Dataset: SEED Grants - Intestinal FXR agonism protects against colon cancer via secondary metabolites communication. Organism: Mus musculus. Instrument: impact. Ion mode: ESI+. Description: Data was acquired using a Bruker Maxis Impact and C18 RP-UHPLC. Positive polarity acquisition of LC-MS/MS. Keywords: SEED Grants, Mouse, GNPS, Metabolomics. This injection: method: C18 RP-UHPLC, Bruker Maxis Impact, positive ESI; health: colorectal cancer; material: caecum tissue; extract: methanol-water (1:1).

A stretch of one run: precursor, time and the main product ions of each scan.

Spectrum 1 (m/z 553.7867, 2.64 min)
strong (>30%): 143.1171 171.1120 242.1472
medium (5-30%): 84.0778 129.1016 155.0808 175.1184 199.1052 207.1079 216.1460 228.1673 242.1104 257.1232 305.1576 316.6718 318.1662 325.6653 326.1678 354.1743 361.1543 383.2156 479.2157

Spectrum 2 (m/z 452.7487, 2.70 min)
strong (>30%): 130.0855 157.0957 171.1496 173.1270 175.1100 185.0908 255.1440 272.1708
medium (5-30%): 112.0760 140.0795 141.0671 155.1164 158.0930 160.0781 199.1434 203.1066 205.0979 212.1366 256.1421 284.1554 312.1649 373.2191

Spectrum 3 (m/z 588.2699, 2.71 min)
strong (>30%): 110.0714 171.1121 181.0959 185.0538 239.1145 257.1253 301.1318 420.1861 487.7316 488.2291
medium (5-30%): 115.0497 156.0767 157.0593 199.1079 202.0813 226.0821 244.0886 282.1111 357.1790 402.1794 479.2271 555.2771

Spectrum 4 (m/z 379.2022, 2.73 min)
strong (>30%): 112.0874 116.0708 120.0804 195.1123 209.1392 237.1330 274.1547 371.2063
medium (5-30%): 126.0544 140.0811 151.1214 155.0814 157.1072 167.1168 177.1010 192.1132 203.1014 252.1340 254.1593 316.1761 361.1857 363.2135

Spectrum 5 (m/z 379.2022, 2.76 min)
strong (>30%): 112.0865 116.0704 120.0805 195.1120 209.1382 237.1340
medium (5-30%): 127.0859 140.0811 155.0809 157.1071 167.1174 177.1012 192.1124 203.1019 212.1377 252.1325 254.1609 274.1546 316.1741 361.1856 363.2135 371.2073

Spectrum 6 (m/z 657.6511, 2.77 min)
strong (>30%): 116.0695 120.0822 173.0915 270.1442
medium (5-30%): 121.0837 129.1025 155.0797 171.1111 181.0962 195.0740 201.0886 212.1027 235.0697 295.1418 313.1479 320.1225 350.1368 523.5862 523.9193 613.3080 637.8090 648.3126

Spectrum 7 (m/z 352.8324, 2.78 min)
strong (>30%): 110.0715
medium (5-30%): 93.0443 129.1002 136.0760 141.1064 173.1348 184.1138 190.0631 208.0666 213.1328 225.0981 235.1180 241.1283 253.0905 277.1413 294.1678
weak (<5%): 158.0906 207.0864 230.1596 236.0629 253.1348 257.1321

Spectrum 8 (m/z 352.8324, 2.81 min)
strong (>30%): 110.0715
medium (5-30%): 83.0617 93.0461 112.0871 115.0840 136.0758 165.0748 181.1059 190.0603 213.1346 223.1139 225.0969 228.1109 234.1353 235.0819 236.0661 253.0918 277.1407 334.1714
weak (<5%): 111.0731 184.1138 218.0529

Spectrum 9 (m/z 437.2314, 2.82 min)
strong (>30%): 110.0703 120.0808 129.1026 207.0836 235.0825 252.1062 266.1545
medium (5-30%): 166.0837 190.0625 193.0696 209.0737 217.0736 218.0514 224.1150 252.1700 253.1120 276.1480 294.1494 300.1426 346.1483 363.1735 380.2015

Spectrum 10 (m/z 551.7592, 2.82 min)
strong (>30%): 188.0741 262.1506
medium (5-30%): 104.0529 112.0853 141.0687 155.0808 175.1186 215.1391 227.1135 233.0964 243.0777 243.1357 245.1243 261.0925 263.1517 269.1255 270.1142 283.1740 375.1510 528.2694 530.2314 531.2512

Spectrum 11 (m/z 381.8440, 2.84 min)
strong (>30%): 110.0714
medium (5-30%): 112.0868 116.0695 120.0810 136.0750 137.0803 155.0846 165.0755 184.1122 195.1149 201.1221 209.1367 213.1331 225.0956 237.1326 252.1051 253.0906 274.1504 277.1384 334.1751 367.2246 380.2395

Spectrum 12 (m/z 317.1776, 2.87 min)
strong (>30%): 110.0715 175.1187 178.1318 223.1544 255.1446 272.1711
medium (5-30%): 116.0719 120.0799 124.0391 129.0658 141.0685 149.0612 158.0918 159.0773 166.0538 196.1420 197.1277 206.1273 214.1573 233.1389 251.1488 273.1735

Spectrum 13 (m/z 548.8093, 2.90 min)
strong (>30%): 155.0806 183.1485 211.1430 268.1642 360.1978 463.7579 488.2566 489.2508
medium (5-30%): 127.0865 147.0752 171.1119 240.0964 240.1696 262.1505 286.1496 310.2112 325.1638 339.2379 343.1731 353.2517 464.2593 471.2315

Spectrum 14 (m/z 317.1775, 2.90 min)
strong (>30%): 110.0709 175.1191 272.1706
medium (5-30%): 83.0599 86.0974 93.0458 105.0324 112.0843 124.0419 136.0799 149.0588 158.0942 159.0773 166.0546 178.1353 179.1362 195.0861 197.1299 223.1547 234.1289 251.1455 255.1402

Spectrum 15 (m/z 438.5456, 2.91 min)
strong (>30%): 110.0712 143.1177
medium (5-30%): 86.0985 111.0733 112.0869 136.0761 156.0761 157.0613 201.1222 235.1204 253.0918 277.1387 294.1643 322.1136 334.1721 334.6710 340.1245 348.1707 367.2195 384.1863 405.6857 435.2034

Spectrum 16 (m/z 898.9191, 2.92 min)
strong (>30%): 898.9194
medium (5-30%): 129.1015 175.1179 217.0811 244.1272 318.1285 445.2508 661.3265 774.4106 790.8749
weak (<5%): 189.0867 226.1170 231.0971 300.1169 346.1240 429.1608 562.1974 618.3227 675.8354 791.3802 889.9141 890.4169

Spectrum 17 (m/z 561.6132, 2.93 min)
strong (>30%): 120.0809 129.1022 189.0857 217.0816 218.1484 319.1982
medium (5-30%): 84.0827 102.0540 126.0547 130.0856 145.0976 147.1131 154.0486 171.0757 173.1269 199.0730 284.1613 288.1346 330.1813 355.1270 432.2824 519.3149

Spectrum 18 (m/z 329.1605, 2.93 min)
strong (>30%): 110.0711
medium (5-30%): 86.0974 112.0862 136.0764 143.1174 149.0598 165.0777 190.0596 213.1335 225.0956 252.1443 253.0910 277.1403 294.1660
weak (<5%): 93.0445 123.0533 137.0829 157.0603 166.0602 180.0853 181.1091 235.1234

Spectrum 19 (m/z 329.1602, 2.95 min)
strong (>30%): 110.0711
medium (5-30%): 83.0623 93.0457 105.0332 111.0730 112.0871 123.0560 136.0777 137.0804 143.1188 184.1116 213.1343 225.0956 234.1343 235.0820 235.1189 236.0644 253.0922 277.1400 278.1363 294.1669
weak (<5%): 180.0855

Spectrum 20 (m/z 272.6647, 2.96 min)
strong (>30%): 110.0712
medium (5-30%): 83.0616 84.0829 93.0461 111.0839 120.0815 129.1009 130.0655 195.0892 212.1196 213.1211 240.1135 257.1380
weak (<5%): 86.0956 110.1388 119.0758 125.0649 138.0654 258.1394 259.1028 267.1237 271.1533

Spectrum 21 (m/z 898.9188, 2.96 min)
strong (>30%): 898.9188
medium (5-30%): 125.0344 175.1181 217.0834 244.1246 300.1176 318.1260 319.1391 393.1190 411.2083 445.2415 447.1758 562.2004 563.2031 661.3199 676.2820 677.3422 680.2445 723.2849 774.4125 790.8743 791.3949

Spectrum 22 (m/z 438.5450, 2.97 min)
strong (>30%): 110.0715 143.1172
medium (5-30%): 86.0967 136.0762 157.0600 181.1072 253.0915 277.1401 294.1650 322.1124 334.1743 340.1297 348.1706 367.2182 384.1865 405.6842 435.2024 435.7039
weak (<5%): 111.0743 201.1208 213.1340 395.2164

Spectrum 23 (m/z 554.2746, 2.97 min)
strong (>30%): 120.0808 187.0701 445.2500
medium (5-30%): 121.0840 129.1020 141.0642 158.0920 159.0759 175.1184 189.0844 217.0802 233.1631 243.1444 257.1587 289.1222 314.1811 334.1379 371.1987 428.2218 446.2548
weak (<5%): 102.0556 335.1418

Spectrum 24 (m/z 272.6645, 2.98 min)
strong (>30%): 110.0709 212.1171
medium (5-30%): 83.0629 84.0790 111.0771 121.0806 123.0064 129.1007 130.9995 134.0729 169.0692 171.1326 184.0968 187.0884 217.1572 233.1071 243.1671 257.1440
weak (<5%): 120.0787 130.0677 174.1354 213.1224

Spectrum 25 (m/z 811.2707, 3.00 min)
strong (>30%): 187.0703 205.0811 314.1339 401.1653 417.1241 629.2775 695.2161 718.3264 719.3286
medium (5-30%): 136.0754 159.0753 201.1212 231.0610 302.0980 346.0873 383.1556 509.1509 514.2512 552.1945 580.1884 630.2797 806.2474

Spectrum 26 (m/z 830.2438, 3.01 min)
strong (>30%): 790.2660 790.7668 791.2658
medium (5-30%): 159.0764 187.0696 205.0812 302.0977 346.0884 417.1233 629.2752 718.3246 719.3244 740.3067 745.7404 746.2406 754.7445 782.2809 782.7877 791.7679 793.2740 793.7738 824.2586

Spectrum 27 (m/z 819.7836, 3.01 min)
strong (>30%): 187.0708 205.0808 417.1222 629.2772 718.3229
medium (5-30%): 136.0764 141.0649 159.0765 170.0451 173.1259 203.0659 302.0980 314.1338 383.1558 401.1664 496.2437 552.1916 580.1894 695.2173 719.3321 740.3126 782.2783

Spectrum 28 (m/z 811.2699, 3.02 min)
strong (>30%): 187.0699 205.0812 314.1332 383.1575 401.1653 417.1246 629.2760 718.3235
medium (5-30%): 136.0751 159.0764 173.1271 199.1069 229.1173 245.0765 302.0979 316.1469 346.0859 552.1909 580.1871 630.2805 695.2148 719.3275

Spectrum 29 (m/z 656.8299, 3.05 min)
strong (>30%): 216.0965
medium (5-30%): 105.0666 143.1156 159.0912 169.0968 181.0597 188.1025 195.1114 199.0706 217.1010 227.1024 242.1477 258.1084 296.1562 324.1550 325.1605 329.1805 333.1920 482.2377 510.2323 528.2440 559.2892

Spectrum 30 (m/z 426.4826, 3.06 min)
strong (>30%): 129.1018 159.0900 204.1324
medium (5-30%): 84.0826 102.0586 120.0778 130.0633 130.0868 132.0822 145.0610 147.1105 160.0953 170.0578 185.1617 200.1375 202.0811 209.0917 226.1157 227.0768 244.1284 313.1453 390.2090

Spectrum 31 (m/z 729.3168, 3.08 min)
strong (>30%): 188.0751 226.1183 233.0946 244.1637 261.0895
medium (5-30%): 104.0535 115.0864 136.0750 170.0630 234.0970 241.0833 245.0783 331.1965 356.1061 373.1859 374.1201 390.1305 395.7084 418.2291 505.1588 565.2953 640.2252

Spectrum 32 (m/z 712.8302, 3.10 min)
strong (>30%): 118.0853 129.1016 175.1069 203.1014 231.0964 232.1267 289.1500 505.2236 660.2823
medium (5-30%): 120.0802 172.0714 189.0860 217.0803 243.1447 244.1284 271.1392 274.1013 388.1457 418.1924 531.2386 690.3453 712.8293

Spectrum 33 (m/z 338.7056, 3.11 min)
strong (>30%): 84.0803 110.0713 129.1020 152.1421 167.1164 185.1280 224.1739
medium (5-30%): 86.0983 139.1226 140.1083 141.1055 152.1072 191.1003 195.1090 197.1649 223.1476 225.1567 252.1700 260.1425 270.1816 277.1382 311.1770

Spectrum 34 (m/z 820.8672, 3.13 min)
strong (>30%): 175.1067 189.0855 217.0808 232.1283 271.1388 274.1022 289.1491 418.1920 505.2244 820.8671
medium (5-30%): 118.0862 129.1018 172.0711 243.1446 318.1278 331.1234 388.1451 506.2270 562.1990 618.3079 811.8612 812.3638

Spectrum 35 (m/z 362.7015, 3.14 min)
strong (>30%): 225.0969 253.0916
medium (5-30%): 110.0702 166.0593 190.0594 208.0687 235.0815 236.0651 254.0956 352.1603
weak (<5%): 136.0865 165.0773 180.0762 193.1089 207.0823 218.0545 226.1017 237.0666 255.0950 306.1504 334.1538 353.1591

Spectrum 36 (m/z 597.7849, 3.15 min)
strong (>30%): 118.0849 120.0800 129.1019 172.0711 175.1058 187.0697 226.1178 243.1427 244.1272 289.1486 334.1393 430.1958 549.2715
medium (5-30%): 189.0847 199.0728 217.0834 232.1294 283.1397 331.1247 412.1859 505.2271 577.2556

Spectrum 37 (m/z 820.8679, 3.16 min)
strong (>30%): 175.1071 189.0863 217.0807 232.1275 289.1495 505.2244 820.8663
medium (5-30%): 118.0854 120.0802 129.1016 171.0753 172.0710 243.1428 271.1393 274.1021 318.1288 334.1378 388.1452 418.1917 487.2147 562.2006 811.8649

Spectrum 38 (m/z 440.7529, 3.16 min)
strong (>30%): 110.0712 272.1337 409.1928
medium (5-30%): 86.0972 111.0751 112.0868 143.1173 183.1220 191.1011 200.1507 205.1006 225.0943 227.1147 253.0932 255.1084 273.1391 277.1412 364.1705 381.1973 391.1848 392.1671 410.1956

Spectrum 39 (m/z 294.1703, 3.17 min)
strong (>30%): 110.0706 272.1339
medium (5-30%): 112.0865 157.1097 183.1219 190.0598 191.1013 195.0770 200.1492 207.0860 212.1022 213.0868 225.0970 227.1127 253.0927 255.1070 273.1372
weak (<5%): 86.0967 111.0736 140.0812 156.0754 184.1218

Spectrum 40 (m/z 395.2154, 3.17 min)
strong (>30%): 130.0641 159.0909 211.1537 228.1792 256.1765
medium (5-30%): 86.0966 106.0525 112.0859 132.0792 157.1080 160.0927 169.1326 170.0582 180.0801 196.1426 197.1257 212.1553 229.1797 239.1484 255.1924 271.1078 273.2005

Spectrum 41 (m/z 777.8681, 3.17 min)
strong (>30%): 120.0819 189.0858 191.1007 217.0811
medium (5-30%): 129.1021 173.1285 201.1207 215.1381 230.1505 346.1226 473.7104 509.2210 571.2825 574.2448 617.2740 617.7672 618.2663 626.2862 674.3110 733.3409 733.8385 769.3619

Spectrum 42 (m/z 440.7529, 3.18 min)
strong (>30%): 110.0712 272.1347 381.1958 409.1928
medium (5-30%): 86.0972 112.0880 143.1174 183.1222 191.1015 200.1484 205.1013 211.1166 213.0856 227.1139 253.0922 255.1081 273.1356 339.6853 364.1703 391.1845 392.1688 410.1951

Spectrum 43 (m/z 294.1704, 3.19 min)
strong (>30%): 110.0714 272.1339
medium (5-30%): 112.0867 157.1069 183.1228 190.0602 191.1013 195.0747 200.1483 207.0864 212.1033 213.0858 225.0980 227.1132 253.0914 255.1070 273.1354
weak (<5%): 140.0839 141.1010 153.0677 209.1375 236.0667

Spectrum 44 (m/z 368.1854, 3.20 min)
strong (>30%): 110.0713 288.2021
medium (5-30%): 83.0607 86.0965 119.0493 136.0765 143.1169 157.0579 158.0894 175.1179 181.1065 184.0945 201.1207 208.0681 213.1333 216.1297 225.0988 234.1318 236.0682 253.0936 271.1758 277.1411

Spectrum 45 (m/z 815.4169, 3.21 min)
strong (>30%): 149.0734 260.1047 388.1638 487.2321 615.3455 743.4022
medium (5-30%): 104.0526 175.1194 200.1380 240.0972 243.0800 257.1242 261.1092 339.1641 371.1383 389.1659 389.2519 459.2374 616.2742 616.3443 744.4094 815.4133

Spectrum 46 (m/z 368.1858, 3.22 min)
strong (>30%): 110.0711 201.1232 288.2024
medium (5-30%): 86.0979 93.0445 136.0731 143.1187 156.1097 157.1084 158.0919 171.1121 175.1190 181.1067 189.0737 192.0979 225.0952 252.1076 253.0903 271.1749 277.1426 289.2043 294.1645

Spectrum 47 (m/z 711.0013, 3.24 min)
strong (>30%): 169.0963 215.1016 276.1653 355.1604 460.7013 461.2029 492.2403 708.3164
medium (5-30%): 141.1020 175.1182 187.1070 213.0863 240.1336 314.1696 331.1235 356.1641 454.2293 468.2444 668.3257 670.3049 687.3315 709.3209

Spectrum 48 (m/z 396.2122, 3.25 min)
strong (>30%): 129.1021 159.1124 201.1043
medium (5-30%): 84.0820 104.0537 114.0913 133.0310 150.0581 153.1013 181.1324 183.1476 187.1073 210.1593 228.1688 229.0988 256.1634 281.0981 315.2012 325.2229 353.2184 355.2329 378.1501

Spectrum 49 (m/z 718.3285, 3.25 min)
strong (>30%): 169.0961 175.1185 187.1056 215.1009 276.1657 355.1612 460.7021 461.2000 492.2396 708.3153
medium (5-30%): 141.1010 213.0859 216.1045 240.1334 259.1401 314.1709 468.2446 613.6041 613.9362 614.2763 670.3077 709.3270

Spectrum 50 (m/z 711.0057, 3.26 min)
strong (>30%): 169.0973 213.0883 215.1034 276.1675 355.1628 460.7045 461.2065 492.2450 708.3193
medium (5-30%): 141.1024 175.1187 185.0917 187.1080 203.0661 240.1346 244.0921 356.1656 454.2376 468.2480 493.2450 670.3113 709.3220

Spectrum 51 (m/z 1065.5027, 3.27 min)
strong (>30%): 355.1635 908.9189 909.4202 920.4008 921.4045 1065.5028
medium (5-30%): 169.0969 215.1013 240.1344 276.1680 314.1728 454.2333 468.2458 492.2418 670.3073 708.3205 781.4103 798.3699 897.4388 909.9175 910.4200 1019.4674

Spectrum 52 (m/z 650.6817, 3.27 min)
strong (>30%): 136.0758 165.0558 182.0813 193.0972 239.1028 553.3057 553.8088
medium (5-30%): 129.1031 183.0848 202.0825 213.1232 240.1340 259.1041 296.1248 360.2138 369.1745 387.1906 408.7417 409.2440 440.1802 554.3055 601.8328

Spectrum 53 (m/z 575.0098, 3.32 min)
strong (>30%): 110.0724 129.1015 230.1486 267.1120 380.1939 451.2285
medium (5-30%): 86.0976 195.1137 212.1446 215.1347 223.1571 231.1504 243.1337 249.1021 256.1647 268.1162 349.2064 363.1842 382.7238 527.6558 541.9907 575.0095

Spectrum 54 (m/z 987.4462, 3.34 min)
strong (>30%): 764.2953
medium (5-30%): 213.0859 215.1023 217.0791 231.0967 314.1356 314.1685 355.1605 429.1625 433.1593 468.2458 498.1821 516.1939 553.2985 627.2277 645.2339 668.3253 746.2872 765.2980 766.3002 781.4072 863.3621

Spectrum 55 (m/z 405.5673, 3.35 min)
strong (>30%): 120.0808 127.0868 129.1025 158.0944 175.1197 213.0867 221.1260 255.1435 270.1066 272.1387 272.1731
medium (5-30%): 110.0730 140.0818 155.0793 176.1033 177.1032 185.0888 191.1017 201.1222 212.1399 267.1078 343.2054

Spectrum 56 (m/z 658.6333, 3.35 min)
strong (>30%): 169.0961 200.1389 213.0834 215.1010 228.1337 240.1301 355.1631
medium (5-30%): 120.0659 141.1013 183.1102 183.1491 211.1085 211.1425 229.1147 231.0966 296.1304 314.1700 356.1585 362.1964 429.1581 454.2365 554.2764

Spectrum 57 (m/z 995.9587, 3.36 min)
strong (>30%): 764.2921
medium (5-30%): 215.1018 217.0808 231.0958 318.1374 336.1409 355.1577 429.1674 454.2291 468.2484 498.1793 627.2240 645.2376 682.3351 746.2840 765.2973 766.3038 786.2792 841.8527 842.3668 864.3656 897.4213

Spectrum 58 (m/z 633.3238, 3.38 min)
strong (>30%): 127.0853 187.0853 258.1585 286.1523 316.1284 415.1971
medium (5-30%): 130.0646 132.0782 159.0908 170.0582 215.1388 216.1025 219.1319 225.1245 243.1342 259.1621 287.1566 288.1316 299.1013 312.1597 416.1997 528.2861

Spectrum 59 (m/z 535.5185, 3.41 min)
strong (>30%): 110.0726 159.1122 181.1062 209.1019 338.1613 425.1928 443.2043 444.2050
medium (5-30%): 131.0823 159.0762 171.0752 185.0920 187.1041 199.0702 224.1024 225.0984 240.1301 244.1640 270.1069 331.1920 356.1690 375.1550

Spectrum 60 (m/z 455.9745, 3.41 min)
strong (>30%): 110.0710 120.0807 136.0748 235.1171 237.1223
medium (5-30%): 129.1012 132.0818 147.1140 166.0598 174.0911 192.1014 198.0879 207.1216 212.1177 213.1208 225.0986 238.1222 257.1371 282.1218 283.1434 285.1351 400.1642
